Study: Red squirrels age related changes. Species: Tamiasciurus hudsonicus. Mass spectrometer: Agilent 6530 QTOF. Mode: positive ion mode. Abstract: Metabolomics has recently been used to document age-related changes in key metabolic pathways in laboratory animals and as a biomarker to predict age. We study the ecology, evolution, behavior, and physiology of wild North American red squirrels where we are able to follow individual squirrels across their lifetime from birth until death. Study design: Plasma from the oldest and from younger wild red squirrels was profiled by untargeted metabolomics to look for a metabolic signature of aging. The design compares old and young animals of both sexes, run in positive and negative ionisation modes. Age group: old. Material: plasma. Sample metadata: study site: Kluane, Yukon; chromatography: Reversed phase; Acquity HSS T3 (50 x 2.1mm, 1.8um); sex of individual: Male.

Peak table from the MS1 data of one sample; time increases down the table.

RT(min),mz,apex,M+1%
0.68,118.997,2.6e3,-
0.69,158.095,1.7e4,16
0.69,258.112,8.7e3,-
0.69,305.182,4.1e3,-
0.70,55.039,9.1e3,-
0.70,371.038,5.9e3,-
0.70,202.157,5.0e3,-
0.71,132.966,9.8e3,-
0.71,279.171,3.9e3,-
0.72,404.986,1.5e4,-
0.72,258.960,1.4e4,-
0.72,261.159,1.0e4,-
0.72,426.968,9.0e3,-
0.72,316.918,6.6e3,-
0.72,640.985,6.5e3,-
0.72,76.022,4.9e3,-
0.72,662.967,4.6e3,-
0.72,250.137,4.6e3,-
0.72,376.040,3.8e3,-
0.72,231.120,9.4e3,-
0.72,235.145,8.7e3,-
0.72,417.044,8.5e3,19
0.72,708.971,8.0e3,-
0.72,488.949,3.0e3,-
0.72,241.130,3.0e3,-
0.73,175.004,1.4e4,-
0.73,138.983,1.3e4,-
0.73,147.008,1.3e4,-
0.73,310.094,1.2e4,-
0.73,176.085,1.2e4,-
0.73,253.047,1.2e4,-
0.73,231.073,8.2e3,-
0.73,286.102,6.7e3,-
0.73,198.017,6.2e3,-
0.73,110.989,4.8e3,-
0.73,395.042,3.7e3,-
0.73,262.109,3.7e3,-
0.73,349.082,3.4e3,-
0.73,912.500,3.3e3,68
0.73,697.977,3.3e3,-
0.73,923.487,2.8e3,-
0.73,938.975,2.8e3,-
0.74,922.992,1.6e4,-
0.74,258.090,1.3e4,-
0.74,252.952,1.3e4,-
0.74,130.029,9.9e3,-
0.74,156.995,8.8e3,-
0.74,793.996,8.5e3,54
0.74,466.966,8.3e3,19
0.74,783.004,7.8e3,48
0.74,911.994,7.3e3,31
0.74,680.982,6.6e3,28
0.74,804.987,5.9e3,49
0.74,210.041,5.7e3,-
0.74,916.980,5.3e3,27
0.74,894.996,4.8e3,30
0.74,675.996,4.5e3,44
0.74,193.015,4.3e3,-
0.74,444.983,4.2e3,-
0.74,901.503,3.7e3,-
0.74,702.962,2.9e3,-
0.74,919.985,2.9e3,41
0.74,687.485,2.9e3,-
0.74,548.961,2.6e3,-
0.75,175.094,1.0e4,-
0.75,156.057,5.2e3,-
0.75,159.053,5.1e3,-
0.75,784.963,3.9e3,24
0.75,570.944,3.9e3,-
0.75,473.978,2.7e3,-
0.77,439.027,1.1e4,16
0.77,494.957,4.5e3,-
0.77,730.956,3.3e3,-
0.77,356.932,3.2e3,-
0.77,316.922,6.3e3,-
0.77,171.008,4.4e3,-
0.78,383.100,1.3e4,-
0.78,169.041,5.6e3,-
0.78,225.017,4.3e3,-
0.78,257.133,4.0e3,-
0.78,190.975,3.4e3,-
0.80,263.000,2.7e3,-
0.81,178.983,7.4e3,-
0.82,157.003,9.2e3,-
0.82,219.015,9.2e3,-
0.82,80.942,9.0e3,-
0.82,258.114,4.4e3,-
0.82,315.057,3.8e3,-
0.82,373.017,2.6e3,-
0.82,175.108,6.3e3,-
0.82,205.046,5.2e3,-
0.82,161.127,3.7e3,-
0.82,247.011,3.1e3,-
0.83,160.026,2.9e3,-
0.84,132.073,1.3e4,-
0.84,231.081,3.8e3,-
0.84,91.032,3.1e3,-
0.85,286.115,1.8e4,15
0.85,83.016,9.0e3,-
0.85,164.914,5.7e3,-
0.85,198.087,3.9e3,-
0.85,276.105,3.5e3,-
0.85,322.998,3.1e3,26
0.85,233.976,2.7e3,-
0.86,308.097,7.6e3,-
0.86,354.071,3.9e3,-
0.87,84.040,8.5e3,-
0.87,174.018,6.9e3,-
0.87,170.037,5.7e3,-
0.87,143.112,3.9e3,-
0.87,339.082,2.8e3,-
0.87,142.933,7.0e3,-
0.87,170.076,3.9e3,-
0.88,181.042,3.2e3,-
0.89,55.051,1.4e4,-
0.89,155.038,6.5e3,-
0.89,162.051,5.6e3,-
0.89,254.120,3.8e3,-
0.89,375.049,2.7e3,-
0.92,190.989,1.3e4,-
0.92,214.060,3.0e3,-
0.92,140.027,6.8e3,-
0.92,146.077,4.1e3,-
0.92,171.062,4.0e3,-
0.92,76.036,2.8e3,-
0.93,189.119,9.1e3,-
0.93,211.099,5.0e3,-
0.93,268.062,3.0e3,-
0.94,245.072,6.9e3,-
0.94,74.020,6.5e3,-
0.94,269.073,6.0e3,-
0.94,124.036,4.3e3,-
0.95,126.049,5.1e3,-
0.95,84.076,3.7e3,-
0.95,217.063,3.4e3,-
0.95,86.092,2.9e3,-
0.96,212.049,1.0e4,-
0.96,132.078,8.0e3,-
0.96,190.068,4.8e3,-
0.97,173.039,1.2e4,-
0.97,295.062,1.1e4,19
0.97,226.058,7.3e3,-
0.97,190.108,3.2e3,-
0.97,219.024,3.1e3,-
0.97,159.113,6.4e3,-
0.97,188.032,4.9e3,-
0.98,427.099,2.9e3,-
0.98,307.035,2.7e3,-
0.99,56.048,7.3e3,-
0.99,198.035,4.5e3,-
0.99,146.113,4.3e3,-
0.99,174.139,2.7e3,-
1.00,157.043,8.8e3,19
1.00,166.056,8.1e3,-
1.00,102.052,6.0e3,-
1.01,231.095,1.7e4,15
1.01,258.108,7.9e3,17
1.01,286.098,7.6e3,17
1.01,276.101,3.9e3,-
1.01,170.035,3.4e3,-
1.01,123.042,3.4e3,-
1.02,286.095,7.0e3,-
1.02,356.946,3.3e3,-
1.02,405.025,3.9e3,-
1.02,252.969,3.2e3,-
1.02,570.957,3.1e3,-
1.03,280.136,1.7e4,12
1.03,282.118,1.1e4,19
1.03,451.005,6.9e3,-
1.03,190.113,6.2e3,-
1.03,548.973,4.6e3,22
1.04,116.103,1.7e4,-
1.04,125.018,1.6e4,-
1.04,58.063,7.0e3,-
1.04,643.034,7.0e3,21
1.04,253.064,4.9e3,-
1.04,665.015,4.1e3,24
1.05,147.073,1.8e4,-
1.05,230.988,1.6e4,8
1.05,157.013,1.6e4,-
1.05,193.032,1.1e4,-
1.05,111.005,8.0e3,7
1.05,334.964,7.4e3,-
1.05,409.022,6.7e3,17
1.05,438.979,6.7e3,-
1.05,351.052,6.6e3,15
1.05,615.033,5.2e3,22
1.05,437.972,4.8e3,-
1.05,308.022,4.7e3,-
1.05,90.052,2.6e3,-
1.06,139.043,7.3e3,-
1.06,176.101,4.3e3,-
1.06,483.093,3.1e3,26
1.06,176.028,2.8e3,-
1.07,423.007,3.0e3,-
1.08,166.065,1.3e4,-
1.08,262.126,1.3e4,-
1.09,186.107,2.9e3,-
1.10,101.022,1.0e4,-
1.10,141.013,7.2e3,-
